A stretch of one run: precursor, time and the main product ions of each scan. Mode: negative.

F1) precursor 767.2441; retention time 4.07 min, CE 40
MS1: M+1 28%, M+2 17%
85.997	3
124.008	36
201.071	45
202.079	100
203.087	93
212.165	3
249.023	17

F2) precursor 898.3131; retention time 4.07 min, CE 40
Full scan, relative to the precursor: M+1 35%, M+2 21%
124.008	26
200.149	3
201.072	38
202.079	100
203.087	88
249.023	13

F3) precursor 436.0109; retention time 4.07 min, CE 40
79.958	11
124.007	100
201.072	31
202.079	80
203.087	81

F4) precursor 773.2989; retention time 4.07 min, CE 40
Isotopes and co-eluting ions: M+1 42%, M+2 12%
124.007	28
201.071	37
202.079	100
203.087	82
249.024	12

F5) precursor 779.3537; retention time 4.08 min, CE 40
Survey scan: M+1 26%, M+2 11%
124.007	53
201.026	5
201.072	35
202.054	3
202.079	100
203.087	89
255.077	8
396.477	4
535.676	3

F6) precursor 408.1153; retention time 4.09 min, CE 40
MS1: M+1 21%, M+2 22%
79.958	11
94.981	6
124.008	100
201.072	29
202.079	93
203.087	74
221.993	5
224.009	11
253.036	17
277.046	17

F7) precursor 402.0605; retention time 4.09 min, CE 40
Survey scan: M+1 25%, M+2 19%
79.957	8
124.007	100
201.072	26
202.079	73
202.103	4
203.086	65
402.060	5

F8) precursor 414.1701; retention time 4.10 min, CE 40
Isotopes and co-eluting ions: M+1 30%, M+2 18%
88.041	5
124.008	4
201.072	32
202.079	100
202.103	4
203.087	85
215.053	9
217.068	9
241.078	14
283.103	8

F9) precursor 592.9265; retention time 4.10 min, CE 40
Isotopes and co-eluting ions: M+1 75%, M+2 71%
88.041	4
120.049	4
124.007	55
201.071	35
202.079	100
203.087	90
277.058	6
286.977	5

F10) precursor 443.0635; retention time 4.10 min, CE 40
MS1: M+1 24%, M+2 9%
79.958	5
124.008	29
201.071	33
202.079	100
203.087	78
269.973	8
311.996	5

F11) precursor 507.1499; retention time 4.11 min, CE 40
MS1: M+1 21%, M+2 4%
79.957	13
124.007	100
201.028	4
201.072	25
202.079	94
202.103	4
203.087	77
340.896	3

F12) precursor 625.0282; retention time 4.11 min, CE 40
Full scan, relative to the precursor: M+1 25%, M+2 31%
124.008	7
201.030	4
201.072	33
202.054	5
202.079	100
203.087	83

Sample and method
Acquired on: Thermo Orbitrap Exploris 120
Run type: pooled QC
This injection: chromatography: HILIC; Premier ZHILIC column (2.1 × 100 mm, 1.7 μm); material: Colon
Data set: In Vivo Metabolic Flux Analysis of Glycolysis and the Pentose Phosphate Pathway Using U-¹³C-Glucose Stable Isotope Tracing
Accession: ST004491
